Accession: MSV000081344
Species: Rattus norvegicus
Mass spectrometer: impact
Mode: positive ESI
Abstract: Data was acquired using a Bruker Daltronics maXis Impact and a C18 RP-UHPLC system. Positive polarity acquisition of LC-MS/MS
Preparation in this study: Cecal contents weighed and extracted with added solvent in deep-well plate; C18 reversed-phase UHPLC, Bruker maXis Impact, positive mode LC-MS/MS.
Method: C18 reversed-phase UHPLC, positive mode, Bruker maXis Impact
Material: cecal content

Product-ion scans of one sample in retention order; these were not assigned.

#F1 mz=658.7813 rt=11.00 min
117.091, 9; 395.254, 10; 409.264, 8; 419.258, 12; 424.269, 10; 447.295, 14; 453.293, 10; 482.319, 10; 525.350, 8; 658.780, 100

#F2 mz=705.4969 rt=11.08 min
117.090, 85; 175.133, 73; 223.061, 78; 355.071, 100; 389.249, 85; 468.299, 62; 621.425, 65; 679.465, 80; 702.138, 88; 702.474, 72

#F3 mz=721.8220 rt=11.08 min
87.045, 6; 117.090, 7; 157.104, 5; 175.134, 10; 432.271, 6; 447.290, 8; 563.381, 8; 621.414, 5; 719.484, 6; 721.822, 100

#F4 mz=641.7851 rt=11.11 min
117.089, 53; 371.240, 50; 389.252, 100; 433.277, 57; 447.297, 67; 491.319, 46; 505.324, 57; 549.357, 46; 621.418, 46; 638.762, 49

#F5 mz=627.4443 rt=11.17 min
355.069, 69; 380.247, 56; 389.250, 84; 390.254, 47; 409.268, 63; 447.290, 54; 505.334, 76; 563.379, 55; 621.418, 89; 624.033, 100

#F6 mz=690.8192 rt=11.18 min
190.901, 100; 389.250, 64; 405.248, 46; 447.290, 54; 467.310, 67; 477.305, 49; 504.333, 60; 521.334, 48; 563.374, 65; 637.411, 47

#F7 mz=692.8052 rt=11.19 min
117.091, 7; 190.900, 7; 409.267, 5; 417.263, 6; 475.305, 9; 563.374, 6; 621.417, 5; 679.457, 8; 690.481, 6; 692.806, 100

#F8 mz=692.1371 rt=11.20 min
99.083, 5; 117.091, 7; 190.900, 8; 371.243, 6; 405.242, 7; 417.262, 5; 438.290, 5; 446.283, 6; 679.456, 5; 692.136, 100

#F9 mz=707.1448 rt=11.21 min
99.080, 7; 115.075, 6; 389.247, 7; 391.229, 8; 439.280, 7; 447.294, 8; 497.325, 6; 507.324, 7; 705.487, 7; 707.149, 100

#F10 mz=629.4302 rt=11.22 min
355.070, 12; 380.247, 8; 389.251, 12; 438.288, 14; 447.296, 18; 467.309, 10; 505.331, 10; 563.377, 11; 621.417, 13; 629.432, 100

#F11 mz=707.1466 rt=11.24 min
158.964, 6; 186.121, 6; 409.269, 10; 410.256, 11; 438.295, 7; 468.318, 7; 497.316, 7; 621.422, 8; 679.459, 10; 707.148, 100

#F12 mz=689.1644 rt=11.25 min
117.088, 53; 175.134, 46; 190.900, 100; 438.287, 55; 446.783, 57; 463.283, 85; 467.312, 89; 505.339, 66; 637.407, 61; 679.454, 48

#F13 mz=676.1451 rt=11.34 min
117.091, 95; 175.132, 83; 389.254, 94; 395.250, 84; 419.262, 72; 424.267, 100; 438.287, 77; 477.305, 73; 563.372, 79; 621.419, 71

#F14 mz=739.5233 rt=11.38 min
117.090, 38; 157.121, 34; 175.132, 34; 233.174, 35; 447.290, 39; 496.330, 36; 525.351, 34; 679.456, 40; 736.491, 34; 737.505, 100

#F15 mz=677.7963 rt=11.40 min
117.090, 7; 395.248, 5; 409.270, 4; 419.261, 4; 447.292, 7; 453.290, 5; 505.336, 5; 621.412, 4; 675.457, 5; 677.795, 100

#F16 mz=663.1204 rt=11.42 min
90.978, 6; 158.965, 18; 375.234, 6; 402.255, 6; 460.304, 5; 505.337, 7; 563.377, 4; 564.393, 4; 607.395, 4; 663.122, 100

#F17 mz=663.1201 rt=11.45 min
108.087, 6; 226.954, 7; 331.215, 6; 402.262, 6; 409.272, 11; 489.325, 7; 491.325, 8; 505.331, 7; 607.401, 6; 663.122, 100

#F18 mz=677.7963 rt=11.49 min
115.076, 6; 117.092, 6; 175.132, 6; 380.753, 6; 409.275, 8; 419.261, 8; 447.296, 6; 599.397, 6; 675.460, 6; 677.794, 100

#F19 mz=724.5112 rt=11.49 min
117.088, 73; 157.122, 100; 226.956, 67; 233.174, 59; 410.250, 65; 447.295, 68; 497.326, 62; 526.347, 65; 563.376, 80; 721.499, 71

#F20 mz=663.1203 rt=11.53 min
90.978, 5; 158.962, 5; 226.952, 4; 375.237, 5; 447.291, 6; 489.329, 5; 505.339, 6; 518.345, 6; 621.422, 6; 663.121, 100

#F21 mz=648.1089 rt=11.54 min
157.100, 5; 233.175, 5; 380.253, 5; 389.249, 6; 409.267, 6; 447.293, 12; 496.330, 5; 505.331, 7; 621.420, 6; 648.111, 100

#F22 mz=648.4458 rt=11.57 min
117.091, 5; 313.200, 6; 389.254, 8; 409.267, 8; 438.290, 6; 447.296, 8; 505.338, 7; 563.374, 6; 621.423, 6; 648.442, 100

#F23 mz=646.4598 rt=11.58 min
117.090, 67; 175.135, 42; 351.223, 49; 380.245, 66; 389.252, 100; 409.270, 43; 447.292, 71; 505.339, 78; 563.375, 54; 621.421, 86

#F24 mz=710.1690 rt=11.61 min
117.089, 94; 157.104, 74; 157.121, 100; 175.133, 87; 417.262, 69; 447.297, 65; 475.306, 62; 505.327, 67; 563.378, 64; 695.453, 74

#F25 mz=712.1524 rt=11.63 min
359.222, 6; 388.246, 11; 405.248, 7; 438.293, 7; 446.285, 7; 504.326, 7; 621.415, 6; 637.415, 7; 695.458, 7; 712.152, 100

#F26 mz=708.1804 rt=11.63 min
233.171, 64; 347.209, 59; 389.247, 61; 417.264, 59; 419.262, 70; 446.288, 74; 475.306, 100; 563.378, 85; 621.411, 75; 679.457, 63

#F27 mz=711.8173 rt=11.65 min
117.090, 7; 388.250, 6; 389.251, 7; 405.245, 7; 409.269, 6; 447.293, 7; 505.335, 7; 621.413, 5; 679.463, 6; 711.820, 100

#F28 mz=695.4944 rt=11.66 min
158.962, 74; 175.133, 67; 216.922, 65; 226.954, 82; 409.267, 100; 453.294, 76; 482.316, 96; 505.338, 62; 651.423, 68; 692.472, 60

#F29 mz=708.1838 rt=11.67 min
117.091, 85; 175.136, 70; 409.265, 67; 438.292, 75; 447.289, 66; 467.307, 80; 475.315, 58; 505.337, 80; 562.375, 100; 679.464, 68

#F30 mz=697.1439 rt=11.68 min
175.134, 5; 226.951, 6; 351.222, 4; 380.248, 3; 419.260, 4; 424.271, 4; 467.307, 4; 505.337, 4; 679.459, 4; 697.144, 100

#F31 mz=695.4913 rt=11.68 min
117.091, 74; 158.963, 68; 226.954, 100; 366.233, 71; 419.259, 53; 453.290, 56; 505.328, 52; 511.344, 52; 651.430, 52; 679.457, 93

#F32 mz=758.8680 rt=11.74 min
99.079, 60; 115.077, 55; 117.090, 100; 133.087, 64; 446.786, 54; 467.302, 92; 755.847, 61; 756.189, 56; 756.487, 88; 757.008, 61

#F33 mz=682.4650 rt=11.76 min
117.090, 6; 373.240, 7; 431.279, 6; 433.288, 8; 447.296, 10; 491.323, 6; 549.366, 6; 621.422, 6; 679.461, 10; 682.468, 100

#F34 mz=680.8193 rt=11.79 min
117.092, 73; 409.273, 84; 431.278, 58; 460.301, 62; 491.318, 58; 505.338, 100; 563.388, 50; 621.421, 73; 677.420, 52; 677.449, 57

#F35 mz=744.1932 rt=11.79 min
186.121, 55; 438.284, 72; 447.292, 61; 496.322, 66; 505.337, 61; 621.420, 57; 679.454, 70; 737.508, 67; 740.839, 74; 741.507, 100

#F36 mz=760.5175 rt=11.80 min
87.043, 9; 115.073, 5; 157.121, 6; 175.133, 8; 186.123, 8; 438.290, 7; 461.291, 5; 490.309, 6; 621.415, 6; 760.516, 100

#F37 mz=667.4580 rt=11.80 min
158.967, 13; 226.949, 21; 380.241, 10; 409.272, 8; 447.293, 11; 496.337, 11; 505.344, 8; 563.380, 7; 621.419, 12; 667.457, 100

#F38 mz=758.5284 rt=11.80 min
81.031, 40; 115.074, 48; 117.091, 100; 157.119, 37; 158.964, 46; 175.132, 46; 226.952, 50; 374.225, 40; 563.373, 36; 756.998, 52

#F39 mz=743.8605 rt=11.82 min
90.977, 45; 99.080, 100; 117.090, 67; 175.132, 92; 409.276, 44; 447.296, 54; 505.347, 39; 621.403, 40; 679.457, 43; 741.170, 43

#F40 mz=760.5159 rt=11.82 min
117.092, 9; 226.956, 9; 389.254, 7; 447.290, 10; 461.288, 8; 548.352, 7; 584.395, 7; 725.470, 8; 757.515, 7; 760.517, 100

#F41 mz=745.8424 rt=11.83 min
99.080, 8; 117.092, 6; 175.132, 5; 467.316, 6; 468.300, 5; 505.336, 4; 525.347, 4; 621.422, 4; 681.442, 5; 745.841, 100

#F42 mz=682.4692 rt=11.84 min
117.090, 8; 175.133, 5; 431.278, 6; 447.293, 6; 491.318, 5; 505.331, 8; 518.342, 6; 563.373, 5; 679.456, 9; 682.467, 100

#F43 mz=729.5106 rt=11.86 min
158.963, 58; 226.951, 78; 409.772, 47; 417.262, 49; 467.313, 79; 504.339, 54; 682.475, 67; 726.490, 49; 727.470, 100; 727.970, 75

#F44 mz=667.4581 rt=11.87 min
158.963, 9; 226.953, 10; 380.244, 7; 389.249, 10; 409.265, 10; 438.289, 6; 467.310, 8; 505.336, 6; 563.376, 10; 667.457, 100

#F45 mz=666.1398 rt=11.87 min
117.091, 60; 158.962, 72; 175.132, 70; 186.125, 71; 226.951, 100; 389.250, 58; 438.292, 66; 447.293, 95; 505.333, 79; 563.375, 67

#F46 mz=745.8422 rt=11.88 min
117.088, 5; 216.134, 5; 409.770, 4; 438.288, 5; 439.278, 5; 447.292, 5; 468.298, 5; 621.416, 4; 642.421, 5; 745.842, 100

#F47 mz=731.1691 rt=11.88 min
117.091, 6; 158.963, 9; 226.953, 14; 388.245, 6; 433.277, 7; 446.287, 9; 475.304, 7; 727.966, 6; 728.480, 8; 731.168, 100

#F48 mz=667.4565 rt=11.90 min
117.090, 8; 186.125, 8; 226.952, 7; 389.250, 9; 409.267, 8; 447.293, 9; 467.313, 7; 496.335, 8; 505.335, 8; 667.456, 100

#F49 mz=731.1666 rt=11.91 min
117.090, 5; 157.119, 4; 158.965, 5; 388.245, 4; 389.255, 4; 409.263, 5; 417.257, 5; 533.348, 6; 621.419, 9; 731.166, 100

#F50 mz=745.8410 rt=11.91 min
117.091, 6; 389.250, 6; 438.289, 7; 439.289, 7; 467.817, 6; 497.318, 7; 505.329, 7; 526.346, 6; 555.361, 6; 745.840, 100

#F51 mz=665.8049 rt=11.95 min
226.950, 57; 380.249, 59; 389.250, 65; 409.271, 82; 438.289, 70; 447.295, 100; 467.312, 67; 505.338, 77; 563.378, 69; 621.422, 72

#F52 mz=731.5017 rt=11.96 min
117.090, 8; 226.950, 20; 347.204, 8; 388.241, 7; 409.268, 7; 438.290, 11; 446.285, 7; 505.339, 7; 533.347, 10; 731.500, 100

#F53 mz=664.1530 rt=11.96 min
117.092, 81; 380.247, 65; 389.250, 61; 409.265, 56; 438.292, 87; 447.293, 93; 467.311, 90; 505.333, 83; 563.376, 77; 621.417, 100

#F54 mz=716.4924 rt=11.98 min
175.132, 6; 226.947, 8; 243.943, 6; 389.251, 6; 447.291, 6; 453.299, 6; 505.340, 6; 540.348, 7; 709.476, 6; 716.488, 100

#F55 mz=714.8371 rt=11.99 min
117.089, 70; 175.132, 100; 186.125, 63; 424.275, 57; 438.791, 61; 447.292, 64; 477.303, 59; 563.372, 55; 667.448, 57; 712.491, 59

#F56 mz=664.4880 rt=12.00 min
158.964, 48; 226.951, 57; 389.250, 60; 409.266, 85; 447.292, 97; 467.313, 57; 496.331, 51; 505.334, 52; 563.377, 63; 621.419, 100

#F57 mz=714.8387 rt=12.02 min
87.044, 39; 117.092, 48; 255.156, 39; 467.310, 60; 477.305, 54; 505.341, 40; 621.423, 100; 651.436, 66; 667.794, 60; 709.468, 45

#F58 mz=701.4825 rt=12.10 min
158.965, 16; 162.997, 13; 226.952, 39; 409.265, 10; 438.290, 11; 491.313, 10; 665.439, 10; 698.450, 20; 699.463, 9; 701.481, 100

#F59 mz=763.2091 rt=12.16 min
158.960, 38; 226.952, 100; 233.173, 37; 389.251, 39; 438.292, 47; 447.290, 40; 467.305, 40; 505.331, 37; 621.415, 38; 760.852, 38

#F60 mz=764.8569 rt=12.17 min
117.092, 7; 158.964, 14; 226.952, 21; 389.254, 9; 409.266, 18; 438.784, 7; 467.317, 13; 563.375, 7; 679.462, 7; 764.860, 100

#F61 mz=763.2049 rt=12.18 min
90.978, 41; 117.091, 84; 157.124, 40; 175.129, 36; 226.951, 100; 380.247, 47; 447.290, 69; 554.377, 44; 621.410, 56; 760.526, 53

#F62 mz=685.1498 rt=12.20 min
115.075, 77; 117.091, 79; 226.953, 78; 380.246, 98; 389.257, 82; 438.291, 77; 447.288, 89; 621.421, 100; 679.457, 89; 682.809, 73

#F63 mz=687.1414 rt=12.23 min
380.247, 10; 389.255, 8; 409.268, 8; 438.291, 7; 438.785, 8; 447.287, 7; 467.310, 6; 563.378, 8; 679.459, 9; 687.140, 100

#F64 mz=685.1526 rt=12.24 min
117.090, 46; 158.963, 44; 175.133, 45; 226.950, 60; 389.251, 58; 438.290, 72; 447.291, 78; 467.316, 51; 621.416, 57; 679.457, 100
